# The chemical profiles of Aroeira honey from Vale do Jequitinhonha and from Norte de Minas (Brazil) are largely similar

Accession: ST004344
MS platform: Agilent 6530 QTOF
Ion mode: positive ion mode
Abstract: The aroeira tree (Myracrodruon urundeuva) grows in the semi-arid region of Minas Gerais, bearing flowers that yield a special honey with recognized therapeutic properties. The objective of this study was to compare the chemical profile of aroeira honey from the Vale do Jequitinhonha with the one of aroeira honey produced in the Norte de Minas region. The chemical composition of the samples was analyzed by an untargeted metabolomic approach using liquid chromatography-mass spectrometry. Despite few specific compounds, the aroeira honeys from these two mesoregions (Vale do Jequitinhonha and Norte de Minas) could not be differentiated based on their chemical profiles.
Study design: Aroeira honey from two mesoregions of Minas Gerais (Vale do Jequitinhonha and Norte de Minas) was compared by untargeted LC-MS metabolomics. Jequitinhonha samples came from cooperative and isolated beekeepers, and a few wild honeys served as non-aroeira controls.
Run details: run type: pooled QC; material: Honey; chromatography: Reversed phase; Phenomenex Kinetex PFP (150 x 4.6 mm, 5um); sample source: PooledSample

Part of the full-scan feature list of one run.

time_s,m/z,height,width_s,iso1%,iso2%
495,183.099,1.1e3,5,-,-
496,276.123,3.0e3,8,-,-
496,218.065,2.2e3,7,-,-
496,194.118,1.3e3,19,-,-
496,158.060,1.1e3,15,-,-
496,331.130,4.0e3,9,-,-
496,332.118,2.6e3,5,-,-
496,118.065,1.2e3,12,-,-
497,321.145,3.3e3,8,-,-
497,303.137,3.0e3,9,-,-
497,393.298,1.5e3,18,-,-
497,156.080,1.2e3,11,-,-
497,116.071,1.1e3,5,-,-
497,533.218,1.0e3,3,-,-
497,378.117,1.9e3,5,32,-
497,165.066,1.9e3,4,-,-
497,365.105,1.7e3,11,-,-
497,108.080,1.1e3,21,-,-
497,147.064,1.1e3,2,-,-
498,290.114,2.3e3,4,-,-
498,211.087,2.1e3,4,-,-
498,180.068,1.4e3,4,-,-
498,174.075,1.4e3,9,-,-
498,287.110,1.3e3,4,-,-
498,317.184,1.3e3,4,-,-
498,213.063,1.2e3,4,-,-
498,306.152,2.6e3,7,-,-
498,135.044,2.1e3,6,-,-
498,257.190,1.5e3,6,-,-
499,119.074,1.5e3,6,-,-
499,259.080,1.3e3,7,-,-
499,259.113,1.1e3,11,-,-
499,355.186,1.9e3,3,-,-
500,297.240,2.5e3,14,-,-
500,329.113,2.2e3,5,26,-
500,410.137,1.6e3,5,-,-
500,324.164,4.2e3,11,-,-
500,122.055,1.5e3,12,-,-
500,315.160,1.3e3,4,-,-
501,463.174,1.5e3,3,-,-
501,267.070,1.1e3,3,-,-
501,360.108,1.9e3,7,-,-
501,137.060,1.3e3,7,-,-
501,133.064,1.1e3,8,-,-
501,289.089,1.1e3,5,-,-
502,118.086,3.5e3,88,-,-
502,112.956,1.8e3,20,-,-
502,134.942,1.1e3,29,-,-
502,274.107,2.5e3,4,-,-
502,387.157,1.1e3,4,-,-
503,304.129,3.0e3,5,-,-
503,267.121,2.1e3,4,-,-
503,120.044,1.1e3,3,-,-
503,126.950,1.0e3,4,-,-
503,233.135,1.6e3,3,-,-
503,217.104,1.6e3,15,-,-
503,127.073,1.4e3,18,-,-
503,327.135,1.2e3,5,-,-
503,348.144,1.1e3,3,-,-
503,289.120,1.1e3,5,-,-
503,387.162,1.1e3,6,-,-
503,405.166,1.1e3,8,-,-
504,110.073,1.6e3,6,-,-
505,279.133,2.4e3,5,-,-
505,283.174,1.8e3,4,-,-
505,329.172,1.6e3,43,-,-
505,351.146,1.1e3,5,-,-
505,355.187,2.9e3,5,-,-
505,231.121,1.4e3,7,-,-
505,449.192,1.2e3,8,-,-
505,400.152,1.1e3,5,-,-
506,133.927,2.0e3,51,-,-
506,144.100,1.1e3,8,-,-
506,152.984,1.3e3,3,-,-
506,185.109,1.2e3,14,-,-
506,199.087,1.2e3,3,-,-
506,509.177,1.2e3,5,-,-
506,347.085,1.1e3,9,-,-
507,123.099,1.6e3,28,-,-
507,357.101,1.3e3,4,-,-
507,310.133,1.1e3,6,-,-
508,499.143,2.9e3,4,-,-
508,225.110,2.0e3,7,-,-
508,126.968,1.3e3,12,-,-
508,289.092,1.3e3,5,-,-
508,108.080,1.2e3,9,-,-
508,360.106,1.2e3,16,-,-
508,304.118,2.1e3,6,-,-
508,105.070,1.8e3,9,-,-
508,376.101,1.1e3,8,-,-
509,361.144,1.3e3,7,-,-
509,273.185,1.1e3,12,-,-
509,137.060,2.4e3,5,-,-
509,372.174,1.7e3,5,-,-
509,217.106,1.4e3,6,-,-
509,303.141,1.3e3,7,-,-
510,167.033,1.1e3,7,-,-
510,116.070,1.9e3,5,-,-
510,111.045,1.3e3,21,-,-
510,333.144,1.1e3,13,-,-
510,363.117,1.1e3,6,-,-
511,307.179,2.6e3,4,-,-
511,136.075,1.3e3,3,-,-
511,229.098,2.7e3,5,24,-
511,463.171,2.1e3,7,-,-
511,287.111,2.1e3,6,-,-
511,310.127,1.5e3,9,-,-
511,439.152,1.2e3,4,-,-
511,365.108,1.2e3,10,-,-
511,264.124,1.1e3,12,-,-
511,211.087,1.1e3,5,-,-
511,216.980,1.1e3,8,-,-
512,325.119,3.3e3,4,32,-
512,149.060,1.3e3,3,-,-
512,297.242,1.5e3,5,-,-
513,324.146,3.0e3,6,-,-
513,210.113,2.4e3,4,-,-
513,241.097,1.7e3,6,-,-
513,169.076,3.2e3,3,-,-
513,171.057,1.9e3,3,-,-
513,214.087,1.4e3,4,-,-
513,128.049,1.3e3,8,-,-
514,342.154,1.6e3,7,-,-
514,149.059,1.6e3,6,-,-
514,265.026,1.5e3,11,-,-
514,334.109,1.4e3,24,-,-
515,347.124,2.5e3,6,-,-
515,479.165,2.5e3,4,-,-
515,161.106,2.7e3,6,-,-
515,116.058,2.0e3,4,-,-
515,135.080,1.5e3,5,-,-
515,538.154,1.2e3,3,-,-
515,527.295,1.1e3,3,-,-
515,405.159,1.1e3,4,-,-
516,551.231,1.8e3,4,34,-
516,141.057,1.1e3,4,-,-
516,289.119,4.4e3,4,19,-
516,447.135,2.3e3,4,-,-
516,425.141,1.6e3,3,-,-
516,127.054,1.4e3,5,-,-
516,245.100,1.3e3,10,-,-
516,294.993,1.2e3,4,-,-
516,289.049,1.2e3,5,-,-
517,465.187,4.1e3,4,35,-
517,227.080,4.0e3,5,-,-
517,375.155,2.8e3,4,28,-
517,533.220,1.0e3,9,-,-
517,103.054,2.0e3,6,-,-
517,449.190,1.2e3,8,-,-
518,275.050,2.5e3,12,-,-
518,429.167,1.4e3,7,-,-
518,244.097,1.4e3,5,-,-
518,136.112,1.3e3,16,-,-
518,463.171,1.2e3,23,-,-
518,297.031,1.5e3,9,-,-
518,247.105,1.1e3,4,-,-
519,365.132,2.5e3,5,-,-
519,110.071,1.3e3,18,-,-
520,340.166,1.3e3,4,-,-
520,431.181,4.1e3,7,-,-
520,413.264,3.0e3,4,-,-
520,441.800,1.4e3,5,-,-
521,405.165,2.7e3,5,-,-
521,280.146,1.6e3,4,-,-
521,178.087,2.1e3,5,-,-
521,261.129,2.0e3,37,-,-
521,234.150,1.5e3,4,-,-
521,283.110,1.1e3,16,-,-
521,329.115,1.0e3,17,-,-
522,149.058,2.3e3,4,-,-
522,177.091,1.7e3,4,-,-
522,194.119,1.5e3,6,-,-
522,122.054,1.1e3,9,-,-
522,127.073,1.0e3,10,-,-
523,256.108,2.4e3,4,-,-
523,320.184,1.3e3,5,-,-
523,127.040,1.1e3,16,-,-
523,297.240,2.0e3,20,-,-
523,201.123,1.3e3,4,-,-
523,170.996,1.1e3,19,-,-
524,158.060,2.2e3,4,-,-
524,260.108,1.2e3,5,-,-
525,211.087,2.7e3,5,-,-
525,319.132,1.4e3,13,-,-
525,335.099,1.1e3,5,-,-
525,271.108,2.9e3,4,-,-
525,305.156,1.6e3,9,-,-
525,345.040,1.3e3,3,-,-
526,161.060,2.0e3,6,-,-
526,315.156,1.7e3,28,-,-
526,137.964,1.6e3,10,-,-
526,141.958,1.2e3,12,-,-
526,155.155,3.0e3,14,-,-
526,134.894,1.3e3,13,-,-
526,382.146,1.1e3,15,-,-
527,499.142,4.1e3,3,23,-
527,263.139,1.7e3,7,-,-
527,345.044,1.6e3,3,-,-
527,349.096,1.3e3,18,-,-
527,149.056,1.7e3,3,-,-
